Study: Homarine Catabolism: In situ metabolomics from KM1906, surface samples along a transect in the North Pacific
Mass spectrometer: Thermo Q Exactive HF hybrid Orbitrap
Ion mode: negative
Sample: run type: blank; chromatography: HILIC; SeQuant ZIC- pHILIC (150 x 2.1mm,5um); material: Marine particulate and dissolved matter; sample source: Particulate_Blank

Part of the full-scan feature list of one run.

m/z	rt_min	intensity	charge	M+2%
594.499	10.58	8.0e4	-	-
213.073	10.58	4.4e4	-	-
158.908	10.58	3.1e4	-	-
145.051	10.60	1.2e5	-	-
131.035	10.60	8.0e4	-	-
186.078	10.60	6.1e4	-	-
148.051	10.60	5.9e4	-	-
134.035	10.60	5.0e4	-	-
443.990	10.60	3.6e4	-	-
133.051	10.61	5.0e4	-	-
130.860	10.61	3.6e4	-	-
107.024	10.61	3.4e4	-	-
128.864	10.63	4.8e4	-	-
360.977	10.63	3.4e4	-	-
822.334	10.63	3.3e4	-	-
622.997	10.64	1.4e5	-	-
426.323	10.64	5.8e4	-	-
335.902	10.64	2.8e4	-	-
222.814	10.64	2.7e4	-	-
544.491	10.66	1.0e5	-	-
567.997	10.66	8.6e4	-	-
599.492	10.66	8.5e4	-	-
128.513	10.66	3.4e4	-	-
68.013	10.66	3.0e4	-	-
661.329	10.67	1.0e5	-	-
570.993	10.67	1.0e5	-	-
639.001	10.67	7.8e4	-	-
705.497	10.67	5.8e4	-	-
458.995	10.67	3.5e4	-	-
572.990	10.67	3.5e4	-	-
210.059	10.67	2.6e4	-	-
173.081	10.69	8.1e4	-	-
732.996	10.69	4.9e4	-	-
566.998	10.69	4.5e4	-	-
603.665	10.69	3.7e4	-	-
93.008	10.69	3.0e4	-	-
356.983	10.70	3.8e5	-	-
660.663	10.70	9.5e4	-	-
385.482	10.70	6.6e4	-	-
459.994	10.70	4.5e4	-	-
703.500	10.70	3.9e4	-	-
749.665	10.70	3.2e4	-	-
123.979	10.70	2.1e4	-	-
839.004	10.72	1.6e5	-	-
130.501	10.72	3.4e4	-	-
590.657	10.72	2.1e4	-	-
72.992	10.72	2.0e4	-	-
608.324	10.73	4.4e4	-	-
782.007	10.75	8.0e4	-	-
675.002	10.75	7.0e4	-	-
625.327	10.75	4.6e4	-	-
201.076	10.75	4.5e4	-	-
693.669	10.75	4.3e4	-	-
214.859	10.75	2.9e4	-	-
88.003	10.75	2.4e4	-	-
96.921	10.76	1.8e5	-	-
382.486	10.76	1.7e5	-	-
127.942	10.76	1.6e5	-	-
410.985	10.76	1.3e5	-	-
480.657	10.76	8.4e4	-	-
481.989	10.76	6.8e4	-	-
696.997	10.76	6.7e4	3	-
178.949	10.76	3.6e4	-	-
246.982	10.78	2.7e5	-	-
407.989	10.78	2.2e5	-	-
299.986	10.78	2.2e5	-	-
383.484	10.78	1.9e5	-	-
91.966	10.78	1.8e5	-	-
783.006	10.78	1.7e5	-	-
693.336	10.78	1.7e5	-	-
677.000	10.78	1.4e5	1	-
624.995	10.78	1.3e5	-	-
517.324	10.78	9.2e4	-	-
677.665	10.78	9.1e4	3	-
438.485	10.78	8.9e4	-	-
352.989	10.78	8.2e4	-	-
304.978	10.78	8.0e4	-	-
731.335	10.78	7.9e4	-	-
644.327	10.78	7.6e4	-	-
803.335	10.78	7.5e4	-	-
445.988	10.78	6.6e4	-	-
545.489	10.78	6.2e4	-	-
691.338	10.78	6.1e4	-	-
482.654	10.78	6.0e4	-	-
406.990	10.78	5.5e4	-	-
274.483	10.78	5.3e4	-	-
768.000	10.78	4.8e4	-	-
649.498	10.78	4.6e4	-	-
641.996	10.78	4.0e4	-	-
128.968	10.78	3.7e4	-	-
186.003	10.78	3.3e4	-	-
328.484	10.79	3.6e5	-	-
488.493	10.79	1.2e5	-	-
499.656	10.79	1.2e5	-	-
542.494	10.79	1.1e5	-	-
834.011	10.79	9.4e4	-	-
513.996	10.79	9.0e4	-	-
492.487	10.79	8.9e4	-	-
445.322	10.79	8.6e4	-	-
657.335	10.79	7.6e4	-	-
515.327	10.79	7.5e4	-	-
606.994	10.79	6.5e4	-	-
841.333	10.79	6.5e4	-	-
572.990	10.79	6.5e4	-	-
757.502	10.79	6.2e4	-	-
696.330	10.79	6.0e4	-	-
458.996	10.79	5.5e4	-	-
650.497	10.79	5.0e4	-	-
176.952	10.79	4.3e4	-	-
130.995	10.79	3.3e4	-	-
174.828	10.79	2.3e4	-	-
839.337	10.81	1.9e5	-	-
640.333	10.81	1.6e5	1	88
408.988	10.81	1.4e5	-	-
835.344	10.81	1.4e5	-	-
802.670	10.81	1.2e5	-	-
732.000	10.81	1.1e5	-	-
605.662	10.81	9.4e4	-	-
838.504	10.81	6.9e4	-	-
405.992	10.81	5.8e4	-	-
604.997	10.81	5.8e4	-	-
756.504	10.81	5.7e4	-	-
446.653	10.81	5.5e4	-	-
781.674	10.81	5.4e4	-	-
443.990	10.81	5.3e4	-	-
694.998	10.81	5.2e4	-	-
805.332	10.81	4.0e4	-	-
473.283	10.81	3.3e4	-	-
440.482	10.81	3.1e4	-	-
129.271	10.81	2.6e4	-	-
123.935	10.81	2.5e4	-	-
692.670	10.82	1.5e5	-	-
437.486	10.82	1.4e5	-	-
498.325	10.82	1.3e5	-	-
642.995	10.82	1.2e5	-	-
658.001	10.82	1.2e5	-	-
786.000	10.82	1.1e5	-	-
787.000	10.82	9.9e4	-	-
497.659	10.82	9.8e4	-	-
551.994	10.82	9.7e4	-	-
466.983	10.82	8.2e4	-	-
643.660	10.82	6.9e4	-	-
680.994	10.82	6.2e4	-	-
428.319	10.82	6.2e4	-	-
818.341	10.82	6.1e4	-	-
837.506	10.82	5.8e4	-	-
702.502	10.82	5.7e4	-	-
729.003	10.82	5.4e4	3	-
704.499	10.82	5.0e4	-	-
493.485	10.82	4.9e4	-	-
747.670	10.82	4.8e4	-	-
124.004	10.82	2.7e4	-	-
355.984	10.84	3.1e5	-	-
695.333	10.84	2.4e5	-	-
641.663	10.84	1.3e5	-	-
332.478	10.84	1.2e5	-	-
434.491	10.84	1.1e5	-	-
640.997	10.84	1.1e5	-	-
730.668	10.84	1.1e5	3	-
514.994	10.84	8.9e4	-	-
837.671	10.84	8.8e4	-	-
783.670	10.84	8.4e4	-	-
804.000	10.84	8.3e4	-	-
427.654	10.84	7.4e4	-	-
842.000	10.84	7.2e4	-	-
606.328	10.84	6.8e4	-	-
463.655	10.84	6.7e4	-	-
600.490	10.84	6.7e4	-	-
428.985	10.84	5.4e4	-	-
656.669	10.84	5.3e4	-	-
479.326	10.84	5.2e4	-	-
429.651	10.84	5.1e4	-	-
550.663	10.84	5.0e4	-	-
462.324	10.84	4.8e4	-	-
679.661	10.84	4.7e4	-	-
514.662	10.84	4.5e4	-	-
822.336	10.84	4.3e4	-	-
462.990	10.85	3.5e5	-	-
409.986	10.85	2.8e5	-	-
490.490	10.85	1.7e5	-	-
435.489	10.85	1.5e5	-	-
353.987	10.85	1.2e5	-	-
678.996	10.85	1.2e5	-	-
840.667	10.85	1.2e5	-	-
835.010	10.85	1.1e5	-	-
784.336	10.85	9.9e4	-	-
692.004	10.85	9.8e4	-	-
800.007	10.85	8.9e4	-	-
110.916	10.85	8.9e4	-	-
587.329	10.85	8.3e4	-	-
732.666	10.85	7.4e4	-	-
426.323	10.85	6.6e4	-	-
447.318	10.85	6.0e4	-	-
835.676	10.85	5.5e4	-	-
819.671	10.85	5.4e4	-	-
589.991	10.85	5.1e4	-	-
764.006	10.85	4.3e4	-	-
644.991	10.85	3.2e4	-	-
131.277	10.85	2.9e4	-	-
106.922	10.87	3.0e5	-	-
108.919	10.87	3.0e5	-	-
250.976	10.87	3.0e5	-	-
464.986	10.87	2.5e5	1	-
694.667	10.87	2.5e5	1	70
836.675	10.87	2.4e5	3	-
515.993	10.87	2.3e5	-	-
695.999	10.87	2.2e5	-	-
463.988	10.87	2.1e5	-	-
460.993	10.87	2.0e5	-	-
411.983	10.87	1.9e5	-	-
489.491	10.87	1.8e5	-	-
461.991	10.87	1.7e5	-	-
327.486	10.87	1.7e5	-	-
305.977	10.87	1.6e5	-	-
659.997	10.87	1.4e5	-	-
381.488	10.87	1.4e5	-	-
302.981	10.87	1.4e5	-	-
659.332	10.87	1.3e5	-	-
596.496	10.87	1.3e5	-	-
552.659	10.87	1.2e5	-	-
801.339	10.87	1.0e5	-	-
623.329	10.87	9.2e4	-	-
765.337	10.87	8.9e4	-	-
697.995	10.87	8.6e4	-	-
275.481	10.87	8.6e4	-	-
551.328	10.87	8.6e4	-	-
675.668	10.87	8.6e4	-	-
444.656	10.87	8.2e4	-	-
146.966	10.87	8.1e4	-	-
518.655	10.87	8.0e4	3	-
553.990	10.87	7.8e4	-	-
426.988	10.87	7.6e4	-	-
553.325	10.87	7.1e4	-	-
380.489	10.87	6.7e4	-	-
767.334	10.87	6.4e4	-	-
541.496	10.87	6.4e4	-	-
782.339	10.87	6.3e4	-	-
439.483	10.87	5.7e4	-	-
622.664	10.87	5.7e4	-	-
836.340	10.87	5.6e4	-	-
326.487	10.87	5.2e4	-	-
413.980	10.87	5.2e4	-	-
479.991	10.87	5.1e4	-	-
307.974	10.87	4.2e4	-	-
656.002	10.87	3.0e4	-	-
354.986	10.88	3.5e5	-	-
330.481	10.88	3.4e5	-	-
838.672	10.88	3.0e5	-	-
836.009	10.88	2.8e5	1	-
694.002	10.88	2.2e5	-	-
357.981	10.88	2.2e5	-	-
840.003	10.88	2.1e5	1	-
331.480	10.88	1.9e5	-	-
785.003	10.88	1.9e5	-	-
517.990	10.88	1.8e5	1	42
436.488	10.88	1.7e5	-	-
199.970	10.88	1.7e5	-	-
658.666	10.88	1.6e5	-	-
498.991	10.88	1.5e5	-	-
595.497	10.88	1.5e5	-	-
516.991	10.88	1.4e5	-	-
384.483	10.88	1.4e5	-	-
621.999	10.88	1.3e5	-	-
730.003	10.88	1.3e5	1	-
802.004	10.88	1.2e5	-	-
252.973	10.88	1.1e5	-	-
569.994	10.88	1.1e5	-	-
625.993	10.88	1.0e5	1	-
543.493	10.88	9.9e4	-	-
571.991	10.88	9.6e4	-	-
487.494	10.88	9.4e4	-	-
481.323	10.88	9.0e4	-	-
516.658	10.88	8.2e4	-	-
728.003	10.88	8.2e4	-	-
817.674	10.88	8.0e4	-	-
786.333	10.88	6.8e4	-	-
764.672	10.88	6.5e4	-	-
768.665	10.88	6.3e4	-	-
733.996	10.88	6.1e4	-	-
661.994	10.88	5.9e4	-	-
873.340	10.88	5.6e4	-	-
766.005	10.88	5.6e4	-	-
277.478	10.88	5.0e4	-	-
333.477	10.88	4.6e4	-	-
871.344	10.88	4.2e4	-	-
821.002	10.88	4.0e4	-	-
787.998	10.88	3.8e4	-	-
213.073	10.88	3.8e4	-	-
159.066	10.88	3.4e4	-	-
651.496	10.88	3.3e4	-	-
652.495	10.88	3.2e4	-	-
623.996	10.90	1.9e5	-	-
358.980	10.90	1.6e5	-	-
597.494	10.90	1.4e5	-	-
676.334	10.90	1.3e5	-	-
491.488	10.90	1.1e5	-	-
784.004	10.90	1.1e5	-	-
598.493	10.90	1.1e5	-	-
568.996	10.90	1.0e5	-	-
276.479	10.90	9.2e4	-	-
785.668	10.90	8.0e4	-	-
781.008	10.90	7.9e4	-	-
500.988	10.90	7.6e4	-	-
227.037	10.90	7.2e4	-	-
300.984	10.90	6.9e4	-	-
639.667	10.90	6.7e4	-	-
587.995	10.90	5.9e4	-	-
554.656	10.90	4.4e4	-	-
500.322	10.91	1.1e5	-	-
800.673	10.91	9.1e4	-	-
624.661	10.91	6.9e4	-	-
586.663	10.91	6.3e4	-	-
76.953	10.91	3.5e4	-	-
211.931	10.91	3.1e4	-	-
621.000	10.93	7.4e4	-	-
604.331	10.93	7.0e4	-	-
412.981	10.93	5.4e4	-	-
128.998	10.93	5.1e4	-	-
148.863	10.94	1.0e5	-	-
130.966	10.96	1.1e5	-	-
128.967	10.96	9.9e4	-	-
130.809	10.96	8.9e4	-	-
128.814	10.96	8.4e4	-	-
185.010	10.96	5.1e4	-	-
128.863	10.99	7.7e4	-	-
130.859	10.99	7.2e4	-	-
287.912	10.99	6.3e4	-	-
310.902	10.99	3.9e4	-	-
96.921	11.00	2.1e5	-	-
130.861	11.00	7.6e4	-	-
130.968	11.00	6.3e4	-	-
195.050	11.00	5.4e4	-	-
260.918	11.00	4.0e4	-	-
144.869	11.02	3.1e5	-	-
146.866	11.02	2.9e5	-	-
314.905	11.03	3.4e5	-	-
286.912	11.03	2.6e5	-	-
232.924	11.03	2.5e5	-	-
329.923	11.03	1.8e5	-	-
331.919	11.03	1.6e5	-	-
288.909	11.03	1.2e5	-	-
93.018	11.03	7.6e4	-	-
212.862	11.05	2.8e5	-	-
313.909	11.05	2.2e5	-	-
159.905	11.05	2.0e5	-	-
216.856	11.05	1.9e5	-	-
311.912	11.05	1.9e5	-	-
187.883	11.05	1.8e5	-	-
126.903	11.05	1.5e5	-	-
209.934	11.05	1.0e5	-	-
227.035	11.05	9.2e4	-	-
112.984	11.05	6.2e4	-	-
253.942	11.05	5.8e4	-	-
123.981	11.05	5.4e4	-	-
380.905	11.05	5.0e4	-	-
210.840	11.06	2.4e5	-	-
162.842	11.06	2.1e5	-	-
230.903	11.06	1.6e5	-	-
169.917	11.06	1.6e5	-	-
166.835	11.06	1.2e5	-	-
190.900	11.06	6.9e4	-	-
167.836	11.08	2.3e5	-	-
136.891	11.08	2.0e5	-	-
197.807	11.08	1.9e5	-	-
208.940	11.08	1.9e5	-	-
195.810	11.08	1.7e5	-	-
151.950	11.08	1.4e5	-	-
210.938	11.08	1.4e5	-	-
96.953	11.08	1.2e5	-	-
74.960	11.08	1.0e5	-	-
136.862	11.08	9.3e4	-	-
135.894	11.08	8.3e4	-	-
108.936	11.08	8.1e4	-	-
152.926	11.08	7.3e4	-	-
132.867	11.09	3.5e5	-	-
174.828	11.09	3.1e5	-	-
169.833	11.09	3.1e5	-	-
134.864	11.09	2.4e5	-	-
176.825	11.09	1.2e5	-	-
209.942	11.09	5.9e4	-	-
187.061	11.09	5.5e4	-	-
157.086	11.09	4.9e4	-	-
80.916	11.11	1.8e5	-	-
91.058	11.11	1.5e5	-	-
212.235	11.11	1.4e5	-	-
185.010	11.11	6.3e4	-	-
123.912	11.11	3.3e4	-	-
155.058	11.12	2.3e5	-	-
257.939	11.12	1.4e5	-	-
212.017	11.12	9.5e4	-	-
125.899	11.12	7.4e4	-	-
157.000	11.14	9.4e4	-	-
206.163	11.14	4.9e4	-	-
250.963	11.15	6.6e4	-	-
243.932	11.15	4.8e4	-	-
165.040	11.15	4.0e4	-	-
115.039	11.17	1.3e5	-	-
346.872	11.17	1.1e5	-	-
310.898	11.17	7.2e4	-	-
151.039	11.17	5.3e4	-	-
